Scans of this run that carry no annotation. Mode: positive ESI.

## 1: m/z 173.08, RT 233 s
102.083|64,112.020|64,120.085|56,125.057|61,135.954|60,137.000|61,143.122|50,156.176|60,165.874|437,168.815|79
170.015|61,173.078|999

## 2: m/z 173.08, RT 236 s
104.021|54,122.833|58,122.869|56,124.160|58,127.982|62,131.842|62,134.940|56,137.001|61,155.143|60,163.102|58
165.880|379,165.935|60,169.817|56,173.078|999

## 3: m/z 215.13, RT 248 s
101.125|171,106.981|160,126.166|160,127.085|163,136.998|193,144.840|141,145.119|142,149.130|140,164.816|143,165.876|999
165.879|284,171.158|150,186.194|166,192.930|179,196.938|331

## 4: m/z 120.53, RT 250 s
102.909|811,109.004|879,113.060|999,113.901|783

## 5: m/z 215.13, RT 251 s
102.003|141,107.892|159,111.871|141,112.148|169,119.893|182,120.040|188,122.992|145,131.896|167,136.999|341,147.831|186
160.170|166,165.875|999,173.926|173,187.905|170,196.939|317,200.138|179,207.762|213

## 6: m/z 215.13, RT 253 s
128.985|179,136.999|267,140.012|159,149.030|174,157.033|183,165.878|999,169.130|140,169.163|168,184.030|135,193.879|150
196.936|189,198.860|184

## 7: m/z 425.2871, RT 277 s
109.027|21,124.093|19,136.999|35,151.135|17,164.118|22,165.885|115,179.935|21,196.937|34,218.069|20,227.121|18
229.755|19,258.708|22,278.938|22,301.275|21,306.333|21,307.342|21,326.803|144,334.127|24,335.975|21,344.664|21
353.907|21,356.082|18,360.050|23,370.003|18,375.337|19,386.354|22,387.142|21,395.037|19,401.345|23,401.421|28
402.448|21,418.744|20,425.287|999

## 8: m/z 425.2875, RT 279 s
118.017|20,132.091|20,144.110|19,165.883|142,165.887|33,184.226|24,186.176|21,195.085|20,196.938|27,200.875|22
201.130|22,240.152|20,249.807|24,275.783|28,286.937|24,300.816|21,307.343|24,311.070|23,311.940|27,314.190|20
317.714|24,322.134|21,326.176|22,326.805|183,342.721|21,375.782|21,386.813|37,401.423|37,411.059|20,414.912|20
416.019|26,425.287|999

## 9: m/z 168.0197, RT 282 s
102.080|38,103.864|30,103.951|31,105.961|34,108.016|373,111.074|31,114.875|39,129.012|124,134.949|36,136.999|82
138.018|999,141.970|41,147.004|40,152.159|43,165.885|210

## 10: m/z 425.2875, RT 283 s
100.904|19,105.854|23,107.122|18,122.071|23,124.126|19,135.851|18,144.884|23,153.170|22,157.033|31,158.965|19
165.884|119,183.846|17,196.937|23,196.997|22,223.988|17,261.131|18,267.886|18,278.123|25,280.921|19,284.043|18
287.726|20,309.194|23,310.292|18,316.760|20,316.919|18,319.827|21,326.809|134,331.004|21,335.729|18,339.771|19
386.797|22,386.807|23,401.381|33,410.703|20,421.703|21,425.287|999

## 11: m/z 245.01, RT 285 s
100.876|34,101.138|39,108.006|35,108.997|31,113.882|29,136.970|43,165.877|212,166.966|111,166.995|999,184.970|39
184.977|86,185.005|257,196.088|33,196.937|56,211.019|38,231.180|35

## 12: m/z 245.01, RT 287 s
104.005|33,107.862|37,136.999|57,161.837|30,165.880|231,166.966|116,166.995|999,180.830|35,184.190|33,184.977|55
185.006|149,195.177|32,196.937|74,211.848|42,219.237|30,238.171|34

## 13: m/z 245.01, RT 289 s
123.049|37,136.999|40,165.882|172,166.966|156,166.995|999,184.115|28,184.976|36,185.006|150,196.939|58,236.016|29

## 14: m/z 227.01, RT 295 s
121.843|49,129.880|41,136.999|45,139.060|54,139.965|53,141.035|53,146.996|113,148.993|390,157.854|41,158.953|141
165.006|368,165.884|315,167.001|198,167.004|999,185.015|59,192.151|44,196.937|66,201.069|51,203.099|51,209.092|61

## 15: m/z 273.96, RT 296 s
118.946|51,129.036|52,133.948|426,146.900|57,151.959|123,165.885|320,165.888|68,186.078|54,193.938|56,195.948|999
196.937|85,213.959|146,245.923|49,249.930|49

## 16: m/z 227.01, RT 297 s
105.138|46,120.921|50,143.045|40,143.884|36,146.996|85,148.993|384,151.805|46,158.953|100,162.967|45,162.971|43
163.118|41,165.006|414,165.885|258,167.001|222,167.004|999,173.047|38,177.825|43,179.918|42,193.247|39,193.837|41
196.938|68,209.092|53,220.857|38,227.007|52

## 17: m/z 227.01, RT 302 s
104.047|41,109.906|34,131.925|36,132.969|34,136.999|56,145.176|40,146.995|129,148.993|361,158.953|114,165.006|326
165.877|53,165.880|235,167.001|183,167.004|999,178.205|39,182.214|35,196.939|70

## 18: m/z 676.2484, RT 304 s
110.895|42,127.961|43,129.077|44,132.165|42,141.928|44,148.014|50,165.870|264,167.000|46,169.863|42,195.114|76
196.938|74,201.796|43,237.759|48,251.722|45,256.031|56,270.295|45,281.183|52,288.780|46,326.803|298,356.047|45
356.116|47,370.249|42,386.810|68,401.384|61,418.471|47,438.086|46,438.181|49,450.051|43,464.387|46,513.622|47
526.489|96,545.321|42,558.082|45,649.874|53,650.174|128,676.248|999

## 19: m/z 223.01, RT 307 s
116.879|58,123.139|77,132.064|71,136.089|58,137.001|83,138.877|68,142.159|68,143.874|68,144.992|224,150.926|61
159.132|80,162.973|999,163.002|84,165.873|338,165.878|61,168.210|62,177.086|67,180.115|62,180.984|346,190.812|68
196.939|105

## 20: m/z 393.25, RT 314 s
130.138|50,132.998|43,146.099|44,148.091|46,165.879|304,195.116|49,196.939|68,214.803|44,237.280|46,248.790|45
277.160|50,309.950|51,326.153|44,326.791|78,326.802|329,326.812|92,328.155|45,329.404|49,342.340|45,349.770|53
365.738|48,382.836|45,386.797|54,393.247|999

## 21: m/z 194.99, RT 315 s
114.868|43,131.164|42,133.879|49,138.994|50,140.044|47,141.915|45,153.085|41,159.997|41,165.883|261,166.995|620
170.206|49,176.868|36,185.006|94,194.990|999

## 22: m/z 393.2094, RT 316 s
121.076|38,136.998|68,140.933|39,145.895|34,162.978|30,165.882|208,168.819|34,179.212|30,180.980|34,185.938|27
192.059|30,196.938|66,204.053|32,235.270|39,236.146|33,262.329|30,300.853|39,300.993|30,302.264|33,326.805|46
326.820|241,331.923|33,352.030|30,384.910|33,385.687|29,386.180|32,386.808|42,393.209|999

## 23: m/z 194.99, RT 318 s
113.868|56,118.047|55,136.999|72,153.169|53,157.034|92,162.097|48,165.874|323,166.995|812,173.078|52,175.844|53
182.877|50,185.006|81,194.990|999

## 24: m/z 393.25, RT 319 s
165.125|26,165.131|27,165.874|153,166.112|23,186.042|25,193.856|23,202.141|26,211.948|23,224.183|25,268.845|29
279.078|26,289.002|26,317.373|24,326.804|203,327.858|24,342.752|24,343.352|23,347.428|25,393.247|999

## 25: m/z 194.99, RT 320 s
102.950|39,106.064|40,107.127|45,107.878|35,123.081|60,135.018|45,136.999|76,137.074|44,165.056|50,165.877|282
166.995|766,185.005|95,194.990|999

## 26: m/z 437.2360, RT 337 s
120.080|31,136.124|19,137.001|23,140.986|20,142.980|20,157.034|35,158.060|32,161.028|17,165.881|104,168.803|17
174.054|19,196.862|24,196.942|21,207.178|18,217.865|22,220.203|23,223.083|19,238.288|17,239.184|20,247.071|170
260.139|35,264.810|20,280.980|17,290.113|106,291.909|21,292.276|23,302.869|20,311.940|29,324.053|18,326.809|123
350.763|23,386.804|30,426.029|22,437.235|999

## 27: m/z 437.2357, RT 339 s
120.080|87,137.000|29,165.884|162,179.856|22,196.940|46,198.232|23,202.049|48,213.781|24,229.124|25,236.212|22
247.071|219,258.322|22,260.139|81,290.113|96,302.922|33,315.080|28,326.817|201,337.725|21,360.698|25,370.181|28
372.189|27,386.807|46,406.755|29,417.747|28,422.999|28,437.235|999

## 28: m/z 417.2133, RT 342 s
116.070|127,120.080|278,127.086|999,155.081|341,165.879|89,263.139|77,274.154|54,302.150|77,326.816|98,326.825|22
386.802|23

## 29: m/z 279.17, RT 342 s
102.019|64,120.080|999,127.027|61,137.072|74,142.152|73,149.023|94,151.887|59,165.880|426,176.101|60,202.793|73
226.108|59,244.809|70,247.090|64,279.170|87

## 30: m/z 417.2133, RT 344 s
116.070|130,120.080|246,127.086|999,155.081|316,165.878|33,217.133|32,263.139|65,274.155|61,302.150|81,326.810|37

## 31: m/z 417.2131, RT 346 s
116.070|123,120.080|242,127.086|999,155.081|308,165.881|23,217.133|37,263.139|61,274.155|48,302.149|74,326.815|28

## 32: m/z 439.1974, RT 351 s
120.080|515,130.065|54,158.060|58,159.091|26,165.879|55,175.086|537,191.117|191,203.081|261,204.065|29,221.092|999
230.128|35,257.092|47,274.118|30,292.129|187,326.807|70,342.142|43,439.195|72

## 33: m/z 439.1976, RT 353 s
120.080|467,130.065|43,158.060|46,159.091|24,175.086|496,191.118|176,203.081|170,204.065|28,221.092|999,257.092|43
274.118|38,292.129|183

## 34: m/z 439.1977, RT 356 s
120.080|437,130.065|44,158.060|48,175.086|494,176.090|29,191.118|173,203.081|155,204.065|33,221.092|999,222.095|72
257.092|41,274.118|35,292.129|190

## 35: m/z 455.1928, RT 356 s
120.044|20,120.080|999,136.075|103,146.060|88,150.055|42,164.070|39,165.883|42,174.055|260,187.071|47,191.117|393
192.065|338,202.049|251,209.092|55,219.113|42,220.060|109,237.087|322,262.118|84,280.129|68,308.124|175,326.801|45

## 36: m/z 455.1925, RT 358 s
120.080|999,136.075|106,146.060|88,150.054|39,163.086|24,164.070|42,165.884|29,174.055|245,187.071|37,191.081|24
191.118|384,192.065|315,202.049|244,209.092|70,219.112|42,220.060|130,237.087|309,262.118|67,280.129|65,308.124|162
326.804|37

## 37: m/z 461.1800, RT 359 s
110.923|58,117.975|68,126.046|53,126.054|62,137.000|69,143.974|55,162.970|59,165.884|300,166.147|54,197.068|154
207.213|54,225.063|171,233.797|53,243.074|999,251.264|58,259.105|498,262.730|56,285.044|53,285.093|54,304.869|53
311.954|84,326.801|382,351.698|60,351.956|58,380.228|60,380.897|65,381.715|55,386.790|108,391.669|61,394.423|56
395.759|58,397.119|57,401.436|59,403.010|53,461.179|792

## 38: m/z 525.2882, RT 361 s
100.013|25,111.985|18,133.942|15,152.953|15,165.878|107,178.079|14,186.178|14,193.972|17,206.210|14,221.786|16
251.901|15,262.898|13,270.757|14,290.895|16,305.851|14,311.947|22,326.813|127,329.347|18,337.891|19,368.384|16
378.354|17,397.929|14,525.288|999

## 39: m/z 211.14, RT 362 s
105.144|30,145.833|30,146.002|31,147.976|28,155.849|28,162.098|31,165.879|199,185.238|30,196.937|51,207.097|30
211.144|999

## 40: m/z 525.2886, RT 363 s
101.949|21,114.017|21,127.111|20,160.836|25,165.881|114,172.090|25,179.880|26,181.888|23,196.936|35,200.147|23
226.053|22,244.770|21,276.124|22,320.699|21,325.896|21,326.813|144,328.387|21,342.077|21,359.034|25,367.746|24
387.289|21,389.281|21,399.108|23,407.915|25,430.112|29,439.116|21,455.160|22,466.917|23,471.825|24,486.999|23
492.518|23,520.394|22,525.288|999

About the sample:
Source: Paenibacillus larvae
Mass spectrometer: LTQ Orbitrap XL
Sample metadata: method: HCD fragmentation; strain: 04-309
Project: Extracts and Fractions from Paenibacillus larvae
Tags: Sevadicin, Paenilarvin, Paenibacillus larvae
Accession: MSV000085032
